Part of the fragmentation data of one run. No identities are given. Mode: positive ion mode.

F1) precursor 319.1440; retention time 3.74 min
{(238.1460 999)  (110.0982 704)  (220.1361 651)  (238.1116 621)  (237.1263 379)  (101.0595 310)  (192.1707 287)  (237.1587 272)  (220.1023 182)  (112.1120 145)  (219.1539 140)  (219.1171 136)  (135.0814 134)  (112.0936 129)  (190.1261 127)  (292.1820 127)  (174.0917 124)  (221.0947 114)}

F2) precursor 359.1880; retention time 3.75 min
{(112.1128 999)  (114.0566 268)  (196.1373 207)  (331.2714 204)  (182.1548 176)  (210.1481 162)  (114.0897 138)  (184.0641 134)  (277.1595 128)  (228.1657 124)  (270.1649 111)  (147.0531 104)  (277.1191 98)  (231.0728 98)  (98.0636 93)  (201.1327 92)  (259.1861 89)  (168.1397 88)}

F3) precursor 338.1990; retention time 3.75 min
{(112.1125 999)  (281.1875 255)  (267.2076 216)  (199.1069 185)  (236.1762 105)  (135.0851 91)  (192.1824 64)  (179.1546 52)  (282.1886 41)  (279.1883 39)  (186.0990 36)  (113.1157 36)  (256.1458 32)  (97.0803 31)  (321.1222 31)  (149.0241 30)  (191.1541 28)  (321.2252 28)}

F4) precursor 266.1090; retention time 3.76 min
{(149.0242 999)  (112.1122 300)  (207.1475 269)  (126.0554 226)  (208.1340 173)  (207.1598 167)  (95.0615 123)  (167.1199 114)  (125.0689 101)  (150.0310 99)  (123.0921 90)  (149.1053 84)  (224.0845 76)  (112.1198 74)  (249.1680 68)  (166.1241 57)  (149.1150 48)  (185.1028 44)}

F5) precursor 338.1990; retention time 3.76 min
{(112.1116 999)  (281.1864 835)  (267.2073 609)  (199.1073 549)  (112.1179 276)  (135.0817 177)  (256.1268 137)  (338.1992 128)  (205.1707 121)  (282.1964 106)  (236.1754 104)  (192.1790 90)  (121.0417 64)  (197.0981 63)  (113.1161 59)  (236.1524 58)  (97.0752 56)  (237.1705 55)}

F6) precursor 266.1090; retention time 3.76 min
{(112.1132 999)  (207.1489 996)  (149.0222 652)  (149.0304 383)  (208.1334 330)  (125.0712 330)  (126.0557 265)  (167.1183 250)  (95.0618 250)  (123.0925 233)  (137.0967 215)  (140.0840 193)  (149.1065 184)  (167.0679 173)  (137.1039 171)  (249.1661 170)  (126.0641 168)  (178.0833 144)}

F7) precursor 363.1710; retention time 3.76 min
{(112.1127 999)  (180.1368 388)  (264.0942 274)}

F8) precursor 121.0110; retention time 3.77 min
{(93.0428 999)  (93.0502 971)  (66.0336 466)  (77.0388 217)  (94.0638 160)  (91.0614 114)  (80.0566 95)  (78.0441 78)  (94.0543 76)  (94.0489 75)  (67.0322 68)  (66.0398 68)  (92.0464 53)  (106.0651 44)  (78.0339 43)  (103.0566 36)  (79.0411 34)  (93.0742 33)}

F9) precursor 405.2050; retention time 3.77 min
{(405.2064 999)  (304.1964 883)  (112.1146 788)  (268.1676 634)  (135.0767 580)  (118.0511 482)  (305.1619 477)  (208.1456 365)  (225.1585 357)  (114.0935 348)  (305.1492 318)  (121.0417 307)  (120.0863 297)  (324.1467 279)  (110.1013 264)  (210.1591 245)  (287.1736 239)  (238.1601 235)}

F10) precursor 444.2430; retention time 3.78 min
{(210.1498 999)  (112.1157 662)  (426.2364 283)  (444.2491 278)  (412.1720 254)  (363.1458 248)  (114.0934 244)  (236.1102 240)  (112.1098 239)  (228.1593 234)  (337.2091 225)  (100.1122 223)  (427.2174 214)  (207.0618 211)  (182.0822 209)  (136.0759 206)  (165.1416 199)  (184.1390 183)}

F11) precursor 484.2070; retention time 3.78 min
{(184.0737 999)  (104.1072 300)  (466.2350 37)  (466.2140 36)  (114.0934 33)  (185.0751 28)  (86.0968 27)  (112.1128 19)  (467.2332 17)  (241.1577 16)  (466.2793 15)  (474.8464 14)  (199.0697 14)  (124.9950 11)  (340.2467 11)  (234.1529 10)  (320.1758 10)}

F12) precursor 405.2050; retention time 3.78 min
{(112.1134 999)  (405.2095 705)  (305.1529 604)  (305.1648 501)  (304.1677 334)  (324.1594 301)  (126.0579 295)  (135.0840 279)  (121.0400 269)  (227.1817 267)  (387.2200 253)  (306.1556 239)  (118.0486 235)  (348.2296 233)  (147.1233 224)  (244.1389 221)  (236.1317 217)  (251.1848 211)}

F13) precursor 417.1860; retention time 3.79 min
{(177.0982 999)  (160.0716 602)  (118.0500 206)  (241.1247 138)  (159.0898 70)  (112.1113 38)  (178.1034 36)  (76.0499 32)  (147.0805 27)  (114.0626 21)  (242.1292 18)  (76.0562 17)  (316.1697 16)  (148.0813 14)  (161.0848 14)  (112.1182 13)  (120.0672 12)  (176.1266 11)}

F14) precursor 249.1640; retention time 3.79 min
{(167.1186 999)  (69.0445 781)  (151.1275 303)  (151.1195 302)  (108.0798 159)  (192.1785 102)  (91.0528 97)  (110.0977 88)  (83.0857 85)  (119.0834 75)  (209.0608 73)  (121.0845 71)  (168.1256 66)  (153.0716 63)  (134.0609 60)  (249.1613 57)  (168.1059 54)  (151.0831 51)}

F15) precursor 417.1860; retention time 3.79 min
{(177.0987 999)  (160.0719 576)  (118.0501 166)  (241.1241 137)  (76.0520 103)  (159.0872 55)  (112.1092 27)  (242.1288 20)  (178.0987 19)  (114.0645 19)  (99.0488 18)  (113.1189 18)  (72.0463 18)  (112.1154 17)  (131.0936 17)  (119.0538 16)  (161.0729 16)  (147.0807 14)}

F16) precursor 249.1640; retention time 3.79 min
{(167.1177 999)  (69.0452 751)  (151.1237 645)  (110.0955 139)  (81.0722 115)  (108.0842 101)  (168.1268 88)  (192.1753 82)  (168.1182 73)  (167.0764 63)  (150.0617 53)  (151.0859 50)  (167.0864 48)  (209.0566 45)  (91.0527 41)  (149.0673 41)  (109.1031 39)  (91.0581 38)}

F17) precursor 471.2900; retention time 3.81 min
{(210.1485 999)  (196.1338 331)  (114.0910 312)  (337.2137 298)  (323.1989 278)  (244.2036 232)  (100.0766 199)  (327.2250 196)  (228.1581 191)  (227.1765 164)  (344.2561 150)  (309.2190 147)  (241.1561 146)  (213.1616 96)  (128.0694 88)  (112.1113 87)  (326.2422 84)  (336.2291 82)}

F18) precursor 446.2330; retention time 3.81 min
{(179.0317 999)  (103.0384 811)  (215.0552 794)  (343.1032 724)  (133.0880 618)  (89.0607 577)  (112.1141 423)  (157.0505 393)  (255.0882 345)  (273.0927 284)  (131.0707 275)  (429.2025 267)  (215.0463 230)  (336.2082 220)  (147.0658 206)  (191.0910 192)  (227.1310 187)  (239.1369 187)}

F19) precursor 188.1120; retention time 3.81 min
{(160.1118 999)  (115.0541 98)  (146.0999 89)  (161.1129 69)  (186.1295 61)  (145.0869 42)  (132.0853 41)  (172.1162 40)  (144.0810 39)  (158.1027 29)  (118.0705 27)  (147.1096 26)  (147.1003 25)  (117.0680 25)  (173.1176 25)}

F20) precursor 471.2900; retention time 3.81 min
{(114.0913 999)  (210.1493 837)  (196.1308 600)  (323.1977 556)  (337.2139 419)  (453.3070 321)  (309.2173 264)  (213.1669 250)  (471.2897 243)  (224.1288 212)  (244.2020 196)  (227.1751 194)  (241.1528 180)  (327.2279 180)  (228.1584 174)  (114.0568 163)  (112.1111 162)  (100.0773 150)}

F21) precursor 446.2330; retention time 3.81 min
{(179.0312 999)  (215.0528 974)  (103.0384 845)  (343.0982 683)  (133.0881 563)  (273.0939 340)  (112.1094 324)  (157.0503 298)  (446.2312 296)  (245.1954 175)  (131.0674 173)  (120.0827 164)  (429.2414 148)  (216.1183 142)  (175.1081 139)  (87.0443 137)  (207.0636 130)  (89.0600 114)}

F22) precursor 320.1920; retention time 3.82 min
{(110.0976 999)  (238.1448 805)  (101.0613 272)  (192.1743 230)  (180.1020 122)  (192.1835 77)  (239.1526 77)  (192.1372 75)  (109.0890 71)  (191.1720 63)  (239.1384 51)  (111.1013 49)  (112.1123 49)  (192.1495 45)  (238.1075 43)  (91.0544 39)  (93.0700 36)  (304.1948 36)}

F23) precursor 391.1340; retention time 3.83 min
{(316.1181 999)  (270.1153 298)  (288.1257 153)  (317.1216 149)  (164.0723 116)  (187.0759 113)  (112.1143 85)  (159.0784 66)  (176.0726 65)  (284.0952 62)  (343.1389 57)  (242.1191 52)  (215.0738 52)  (258.1087 47)  (228.1020 45)  (100.1147 39)  (112.0501 38)  (256.1048 36)}

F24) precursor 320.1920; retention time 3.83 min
{(110.0962 999)  (238.1430 765)  (238.1542 273)  (101.0597 231)  (239.1497 143)  (192.1715 123)  (192.1814 120)  (192.1412 108)  (112.1124 88)  (262.1835 76)  (180.1010 67)  (191.1682 64)  (94.0651 59)  (220.1305 39)  (193.1762 36)  (193.1862 34)  (320.1907 34)  (238.1039 33)}

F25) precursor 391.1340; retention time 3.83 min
{(316.1189 999)  (270.1158 235)  (288.1252 130)  (164.0712 98)  (317.1178 80)  (187.0767 67)  (159.0823 66)  (215.0762 57)  (343.1426 54)  (284.0947 52)  (176.0713 51)  (317.1297 43)  (112.1121 43)  (256.1004 41)  (232.1052 31)  (271.1205 30)  (112.1211 30)  (301.0951 29)}

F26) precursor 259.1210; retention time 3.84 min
{(214.1573 999)  (178.0930 874)  (178.0820 775)  (132.0786 725)  (160.0768 659)  (213.0892 607)  (150.0915 578)  (133.0811 521)  (177.1096 467)  (177.0674 436)  (177.0785 416)  (185.1015 410)  (145.0950 401)  (95.0265 396)  (105.0717 396)  (146.0905 396)  (214.2007 370)  (130.0686 335)}

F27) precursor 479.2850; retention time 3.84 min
{(366.2327 999)  (215.1034 823)  (461.2469 755)  (317.1922 709)  (305.1579 689)  (284.1223 671)  (236.1397 665)  (184.1312 656)  (272.7057 648)  (265.1464 633)  (112.1032 626)  (334.1449 610)  (100.1124 582)  (436.2094 564)}

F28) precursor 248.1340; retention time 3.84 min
{(148.0765 999)  (133.0533 482)  (112.1124 332)  (167.1171 213)  (120.0812 156)  (166.1187 130)  (69.0442 124)  (151.1230 111)  (121.0659 111)  (167.1254 107)  (166.1270 102)  (151.1316 79)  (148.1124 77)  (149.0739 74)  (167.0845 71)  (98.9787 60)  (149.0820 58)  (149.0598 58)}

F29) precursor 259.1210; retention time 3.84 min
{(178.0893 999)  (177.1062 652)  (178.1032 627)  (150.0808 564)  (177.0631 549)  (102.0391 497)  (132.0807 471)  (172.0482 450)  (241.1500 445)  (213.1021 429)  (83.0900 408)  (200.1496 397)  (174.1318 371)  (119.0833 361)  (160.1148 345)  (214.1556 340)  (160.0800 324)  (213.0741 324)}

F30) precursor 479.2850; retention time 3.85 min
{(305.1617 999)  (112.1114 977)  (126.1290 830)  (114.0914 662)  (299.1973 535)  (462.2220 508)  (375.1709 502)  (139.0950 486)  (320.6866 486)  (462.2614 485)  (210.1514 478)  (271.1511 474)  (168.1190 469)  (366.2401 435)  (208.1289 425)  (369.2315 419)}

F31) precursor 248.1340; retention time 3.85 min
{(148.0764 999)  (133.0525 319)  (167.1173 161)  (166.1235 133)  (69.0450 120)  (112.1117 110)  (121.0660 99)  (149.0780 67)  (120.0807 66)  (130.0673 58)  (83.0861 51)  (120.0875 46)  (112.1194 38)  (149.0890 33)  (167.1259 30)  (119.0910 29)  (95.0868 26)  (141.0766 26)}

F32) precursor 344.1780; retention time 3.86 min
{(112.1116 999)  (127.0780 486)  (172.1355 467)  (262.1241 248)  (109.1005 212)  (170.1216 205)  (172.1264 201)  (173.0799 147)  (173.1364 140)  (163.1219 127)  (146.1041 126)  (95.0912 125)  (244.1537 121)  (90.0523 117)  (263.1481 116)  (344.1790 115)  (263.1198 111)  (191.0877 109)}

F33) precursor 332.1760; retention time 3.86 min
{(134.0442 999)  (216.1236 713)  (88.0402 524)  (156.1005 502)  (116.0344 365)  (250.1135 348)  (112.1156 342)  (134.0511 328)  (250.1500 326)  (232.1022 283)  (74.0238 282)  (233.1263 275)  (135.0805 270)  (250.1025 248)  (289.1656 166)  (250.1325 155)  (234.1118 155)  (136.0788 150)}

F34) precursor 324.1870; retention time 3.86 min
{(112.1122 999)  (324.1872 169)  (165.1359 132)  (108.0496 111)  (310.0467 111)  (306.2110 109)  (242.0872 101)  (149.0235 100)  (243.1480 82)  (153.0922 78)  (243.1332 76)  (110.0588 74)  (113.1138 72)  (242.1510 71)  (123.0802 68)  (182.0565 68)  (154.1212 67)  (194.1159 64)}

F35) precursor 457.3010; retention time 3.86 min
{(114.0912 999)  (210.1534 564)  (440.3158 426)  (228.1572 297)  (114.0991 291)  (439.3305 198)  (227.1775 180)  (228.1707 161)  (313.2542 160)  (120.0808 160)  (177.1020 137)  (422.3074 135)  (337.2150 133)  (244.2024 129)  (182.1175 127)  (224.1274 126)  (200.1332 113)  (112.1188 110)}

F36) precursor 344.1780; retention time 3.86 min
{(172.1347 999)  (112.1128 836)  (262.1355 656)  (127.0741 557)  (344.1748 538)  (170.1178 460)  (198.1138 392)  (72.0439 283)  (263.1349 264)  (152.1143 255)  (109.1045 255)  (112.1224 213)  (125.0997 193)  (153.0947 180)  (326.1718 168)  (163.1223 151)  (131.0575 145)  (110.0698 145)}

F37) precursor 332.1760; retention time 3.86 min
{(134.0460 999)  (116.0371 627)  (250.1434 392)  (250.1205 286)  (112.1180 270)  (88.0390 259)  (233.1315 212)  (147.0791 196)  (121.0313 173)  (251.1808 170)  (112.1106 166)  (156.0939 163)  (234.1099 159)  (74.0232 156)  (216.1224 154)  (151.1017 143)  (156.1037 130)  (259.1333 129)}

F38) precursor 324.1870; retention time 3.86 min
{(112.1131 999)  (242.1290 167)  (149.0963 117)  (235.1920 112)  (243.1403 108)  (149.0240 99)  (110.0629 89)  (114.0900 76)  (224.1240 76)  (191.1712 73)  (242.1448 73)  (306.1837 71)  (242.1548 70)  (108.0858 68)  (236.2022 63)  (151.0922 62)  (107.0867 58)  (167.1059 57)}

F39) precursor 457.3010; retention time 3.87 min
{(114.0920 999)  (228.1609 377)  (112.1134 335)  (200.1299 323)  (439.3280 245)  (440.3000 228)  (210.1472 226)  (217.1611 168)  (440.3350 156)  (457.3024 141)  (224.1285 130)  (242.1449 123)  (227.1829 116)  (196.1329 115)  (262.1658 107)  (86.0586 104)  (440.3191 104)  (280.1895 102)}

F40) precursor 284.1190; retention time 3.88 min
{(123.1169 999)  (81.0709 647)  (95.0871 440)  (123.1249 241)  (98.0607 133)  (270.0538 103)  (112.1098 98)  (112.1157 84)  (124.1190 81)  (124.0774 80)  (93.0678 61)  (107.0868 59)  (114.0969 55)  (109.1018 53)  (109.0660 53)  (202.1177 53)  (134.1045 51)  (105.0760 50)}

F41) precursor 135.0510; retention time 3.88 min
{(107.0494 999)  (77.0391 406)  (91.0549 171)  (79.0534 132)  (108.0532 71)  (115.0525 71)  (120.0594 61)  (79.0609 36)  (95.0490 32)  (95.0546 23)  (78.0467 22)  (119.0543 20)  (116.0698 20)  (119.0465 15)  (115.0671 15)  (116.0546 15)  (94.0699 11)}

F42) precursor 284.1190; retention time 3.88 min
{(123.1177 999)  (81.0695 577)  (95.0863 275)  (109.1034 130)  (196.0639 112)  (124.1216 112)  (112.1142 84)  (203.0811 83)  (270.0587 83)  (201.1059 81)  (114.0933 70)  (202.1044 68)  (202.1123 68)  (79.0521 66)  (79.0568 62)  (178.1250 59)  (123.0860 58)  (202.0865 56)}

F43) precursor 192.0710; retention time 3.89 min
{(150.0908 999)  (134.0601 587)  (149.0834 549)  (108.0803 455)  (107.0735 323)  (106.0643 105)  (151.0955 76)  (174.0916 73)  (132.0812 43)  (135.0647 42)  (106.0702 37)  (117.0580 29)  (109.0845 27)  (111.0930 23)  (148.0766 17)  (92.0512 16)  (131.0709 15)  (77.0391 15)}

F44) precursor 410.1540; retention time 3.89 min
{(392.1717 999)  (126.0549 926)  (374.1615 620)  (208.1329 323)  (149.0228 260)  (112.1133 122)  (108.0458 107)  (244.1539 104)  (375.1638 102)  (144.0648 97)  (226.1458 93)  (393.1699 91)  (393.1872 77)  (208.1460 57)  (127.0587 56)  (149.0341 53)  (109.0301 53)  (110.1008 48)}

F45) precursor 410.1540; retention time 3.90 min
{(392.1717 999)  (126.0554 778)  (374.1613 473)  (208.1353 335)  (149.0240 258)  (244.1555 124)  (393.1824 117)  (108.0435 92)  (112.1123 86)  (144.0649 80)  (393.1647 76)  (98.0607 70)  (375.1613 69)  (226.1502 48)  (97.0299 45)  (226.1390 36)  (209.1391 36)  (109.0269 35)}

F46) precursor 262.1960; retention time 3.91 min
{(163.1231 999)  (81.0445 345)  (180.1026 102)  (120.0826 75)  (83.0865 37)  (164.1243 31)  (181.1008 28)  (164.1322 23)  (135.0809 21)  (163.0851 18)  (82.0550 17)  (180.1425 12)  (121.0738 11)  (121.0850 11)  (134.0985 10)  (165.1404 10)}

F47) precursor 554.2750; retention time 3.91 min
{(112.1122 999)  (536.2837 227)  (374.2345 134)  (392.2411 74)  (273.1220 73)  (537.2838 60)  (393.2601 36)  (113.1134 36)  (113.1223 35)  (392.2551 32)  (375.2365 27)  (233.1198 24)  (263.1369 21)  (356.2197 20)  (172.0736 14)  (263.1236 14)  (338.2154 13)  (256.1396 13)}

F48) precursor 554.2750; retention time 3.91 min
{(112.1124 999)  (374.2356 186)  (536.2807 157)  (536.3018 92)  (392.2352 83)  (273.1238 67)  (537.3420 54)  (138.0290 48)  (154.0626 40)  (537.2841 34)  (375.2362 32)  (233.1155 24)  (422.1737 24)  (146.0639 23)  (212.1091 23)  (526.3052 22)  (393.1593 21)  (156.0477 20)}

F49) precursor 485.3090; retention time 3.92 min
{(340.2592 999)  (114.0916 856)  (227.1757 633)  (228.1606 574)  (341.2483 539)  (467.3223 213)  (244.2011 160)  (210.1497 107)  (357.2895 90)  (354.2388 80)  (228.1780 77)  (355.2253 69)  (468.3206 62)  (342.2488 61)  (241.1567 60)  (322.2519 47)  (209.1626 46)  (131.1180 44)}

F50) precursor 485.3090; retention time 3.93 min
{(114.0917 999)  (340.2599 859)  (227.1757 736)  (228.1611 629)  (341.2477 562)  (467.3235 289)  (244.2023 172)  (210.1492 125)  (354.2393 98)  (241.1541 92)  (115.0953 88)  (468.3122 80)  (224.1295 69)  (209.1679 68)  (355.2256 61)  (223.1455 60)  (357.2834 60)  (226.1930 58)}

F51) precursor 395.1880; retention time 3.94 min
{(267.1681 999)  (112.1129 560)  (268.1739 130)  (377.2082 84)  (264.1206 76)  (126.1315 57)  (100.1166 42)}

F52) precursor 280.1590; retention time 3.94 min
{(112.1121 999)  (155.0806 395)  (123.0819 349)  (111.0437 332)  (109.0649 220)  (83.0866 188)  (151.0748 157)  (169.0870 150)  (198.1090 122)  (199.1071 122)  (237.1637 96)  (151.0843 86)  (222.1853 85)  (109.0761 85)  (149.0259 84)  (181.0987 72)  (245.1494 72)  (155.0917 70)}

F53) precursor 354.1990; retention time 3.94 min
{(112.1135 999)  (114.0920 948)  (182.1544 188)  (228.1572 143)  (227.1763 108)  (210.1445 108)  (110.1011 91)  (210.1553 90)  (149.0322 86)  (228.1701 83)  (83.0878 78)  (100.1108 75)  (107.0570 70)  (179.1051 65)  (112.0776 63)  (273.1313 61)  (273.1541 61)  (238.1265 58)}

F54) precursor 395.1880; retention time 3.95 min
{(267.1686 999)  (112.1136 445)  (268.1750 103)  (276.1122 61)  (266.2122 49)  (126.1277 44)  (377.2967 40)  (114.0933 38)}

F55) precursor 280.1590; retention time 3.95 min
{(112.1117 999)  (123.0805 491)  (169.0872 481)  (109.0659 406)  (111.0446 403)  (155.0795 230)  (198.1136 141)  (163.1257 120)  (199.1058 109)  (155.0858 105)  (202.0606 97)  (181.1370 96)  (134.0981 93)  (222.1838 90)  (237.1740 86)  (107.0807 82)  (202.0417 80)  (201.0449 78)}

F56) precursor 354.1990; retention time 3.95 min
{(112.1129 999)  (114.0928 827)  (210.1479 376)  (228.1603 307)  (182.1588 161)  (100.1153 126)  (227.1725 113)  (336.2339 111)  (337.2560 105)  (309.2173 103)  (182.1513 96)  (139.0780 96)  (113.1171 95)  (184.1345 89)  (126.1353 85)  (253.1578 80)  (153.0635 79)  (224.1966 78)}

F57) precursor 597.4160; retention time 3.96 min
{(580.4082 999)  (453.3467 518)  (227.1761 454)  (340.2600 404)  (467.3217 388)  (579.4203 260)  (581.4097 251)  (454.3470 213)  (468.3270 187)  (114.0927 179)  (354.2368 169)  (341.2462 168)  (357.2874 144)  (228.1615 121)  (470.3744 105)  (128.0735 102)  (337.2139 89)  (241.1531 86)}

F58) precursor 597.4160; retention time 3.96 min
{(580.4082 999)  (453.3427 435)  (340.2601 311)  (467.3251 278)  (227.1757 248)  (357.2885 236)  (579.4265 224)  (114.0916 220)  (581.4091 186)  (470.3701 161)  (454.3402 142)  (354.2388 118)  (341.2469 104)  (241.1551 72)  (468.3266 71)  (562.3998 69)  (244.2030 60)  (337.2138 51)}

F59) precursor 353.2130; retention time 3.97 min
{(112.1133 999)  (153.0665 787)  (253.1546 700)  (193.1353 663)  (235.1464 660)  (114.0918 461)  (146.0798 341)  (126.1283 267)  (171.0772 205)  (275.2304 170)  (141.0657 167)  (223.1440 166)  (271.1448 135)  (223.1555 134)  (132.0700 129)  (132.0634 120)  (207.1038 93)  (224.1573 85)}

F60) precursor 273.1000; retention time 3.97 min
{(192.1012 999)  (133.0715 209)  (191.0826 172)  (215.1277 114)  (192.0780 90)  (121.0290 89)  (132.0832 88)  (121.0361 76)  (198.1306 76)  (96.0601 73)  (146.0598 71)  (146.1006 71)  (148.1105 69)  (213.1075 68)  (104.1068 62)  (115.0283 61)  (107.0546 55)  (214.1234 54)}

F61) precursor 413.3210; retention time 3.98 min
{(396.3233 999)  (378.3141 958)  (114.0923 776)  (112.1123 553)  (100.1134 537)  (213.1954 436)  (230.2237 411)  (166.1224 288)  (395.3436 244)  (397.3295 240)  (265.2260 197)  (283.2407 155)  (282.2611 153)  (184.1388 142)  (265.2439 134)  (177.0952 133)  (196.1697 132)  (184.1301 123)}

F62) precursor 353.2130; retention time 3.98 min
{(112.1123 999)  (146.0825 445)  (253.1557 388)  (153.0682 371)  (114.0929 340)  (193.1341 252)  (235.1474 248)  (132.0678 204)  (126.1276 174)  (126.1359 125)  (111.0554 110)  (171.0752 95)  (172.1019 93)  (114.0555 84)  (272.1495 84)  (223.1427 83)  (353.2097 69)  (141.0718 63)}

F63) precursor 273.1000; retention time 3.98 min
{(192.1027 999)  (191.0826 312)  (215.1298 157)  (121.0282 115)  (164.0761 88)  (198.0732 75)  (132.0811 74)  (107.0488 70)  (128.0645 67)  (255.1289 63)  (187.0815 62)  (96.0646 59)  (93.0413 58)  (119.0484 58)  (108.0753 58)  (149.0744 55)  (201.1156 54)  (246.1277 52)}

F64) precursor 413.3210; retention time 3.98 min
{(100.1115 999)  (112.1137 907)  (396.3260 879)  (114.0889 728)  (114.0977 606)  (378.3199 590)  (378.3043 343)  (230.2243 307)  (265.2288 292)  (396.2488 279)  (282.2599 274)  (213.1920 237)  (379.3152 229)  (257.0728 217)  (184.1335 179)  (166.1200 174)  (266.2177 169)  (395.3457 152)}

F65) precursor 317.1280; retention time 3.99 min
{(259.1167 999)  (236.1301 315)  (112.1133 314)  (187.0966 272)  (235.1140 122)  (148.1147 105)  (236.1179 94)  (260.1187 86)  (218.1192 79)  (232.1114 70)  (201.1053 62)  (174.0946 61)  (190.1203 60)  (172.1195 45)  (201.1208 44)  (149.0691 44)  (242.1151 44)  (102.0607 44)}

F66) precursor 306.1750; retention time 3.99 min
{(224.1318 999)  (164.1066 658)  (112.1113 626)  (207.1119 555)  (225.1262 499)  (224.1230 460)  (206.1162 430)  (288.1962 399)  (100.1171 379)  (107.0898 378)  (289.2340 335)  (135.0819 298)  (247.0985 276)  (166.1607 272)  (178.1312 262)  (195.0980 256)  (195.1087 253)  (182.1219 237)}

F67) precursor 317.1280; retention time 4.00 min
{(259.1152 999)  (236.1282 546)  (187.0945 305)  (112.1128 271)  (259.1378 190)  (260.1234 126)  (190.1217 104)  (218.1199 91)  (273.1306 90)  (235.1090 67)  (114.0895 65)  (215.0927 64)  (187.1043 63)  (201.0681 62)  (257.1719 58)  (236.1031 57)  (201.0761 56)  (169.1044 52)}

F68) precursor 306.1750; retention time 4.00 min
{(224.1321 999)  (225.1239 828)  (112.1164 705)  (207.1184 684)  (114.0916 655)  (164.1066 653)  (112.1089 647)  (195.1050 398)  (147.0871 372)  (165.1047 362)  (288.1945 358)  (135.0813 356)  (178.1225 330)  (91.0529 327)  (110.0969 318)  (161.1082 318)  (136.0802 309)  (149.0972 301)}

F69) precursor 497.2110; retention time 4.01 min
{(215.1145 999)  (114.0668 239)  (241.1926 190)  (114.0908 112)  (216.1206 75)  (368.2524 69)  (241.1540 65)  (341.2521 58)  (354.2782 55)  (340.2559 51)  (481.3470 45)  (96.0542 44)}

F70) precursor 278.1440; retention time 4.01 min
{(146.0596 999)  (201.0479 176)  (178.0864 142)  (118.0663 87)  (147.0659 83)  (112.1119 81)  (147.0466 78)  (83.0874 25)  (163.0670 20)  (197.1319 19)  (151.0798 17)  (117.0584 14)  (260.1701 11)  (95.0536 11)  (114.1007 11)}

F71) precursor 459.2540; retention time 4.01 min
{(89.0596 999)  (133.0867 674)  (177.1192 127)  (87.0446 67)  (441.2792 51)  (340.1762 46)  (134.0908 42)  (112.1087 39)  (112.1154 32)  (131.0709 31)  (135.0812 31)  (99.0435 30)  (441.1931 30)  (271.1273 29)  (348.2559 28)  (157.0776 27)  (149.0270 26)  (207.0582 24)}

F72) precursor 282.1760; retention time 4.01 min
{(112.1124 999)  (111.0811 242)  (153.0913 171)  (113.1149 60)  (83.0861 56)  (125.0965 53)  (83.0908 45)  (200.1263 37)  (113.0593 27)  (200.0721 22)  (72.0467 21)  (171.1029 21)  (107.0865 21)  (200.1382 19)  (100.1138 18)  (81.0720 16)  (182.1202 15)  (93.0733 15)}

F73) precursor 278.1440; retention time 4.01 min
{(146.0600 999)  (201.0483 206)  (178.0868 151)  (147.0476 72)  (112.1127 67)  (118.0639 63)  (147.0613 40)  (179.0735 32)  (147.0714 27)  (147.0387 23)  (249.1994 20)  (118.0703 18)  (83.0864 18)  (91.0565 17)  (117.0572 15)  (151.0791 15)  (163.0636 13)  (114.0882 13)}

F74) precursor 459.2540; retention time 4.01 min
{(89.0602 999)  (133.0865 641)  (112.1140 61)  (177.1174 55)  (87.0470 48)  (366.2045 43)  (134.0898 41)  (316.1813 36)  (131.0685 32)  (99.0446 32)  (177.1074 32)  (459.2507 31)  (201.1457 27)  (90.0635 25)  (114.0902 24)  (442.1836 24)  (289.1631 20)  (441.2824 20)}

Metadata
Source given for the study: cover crops
Preparation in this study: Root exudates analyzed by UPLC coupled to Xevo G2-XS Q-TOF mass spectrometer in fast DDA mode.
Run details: material: root exudate
Project: CoverCrop RootExudates LCMS/MS DDA
Tags: cover crops
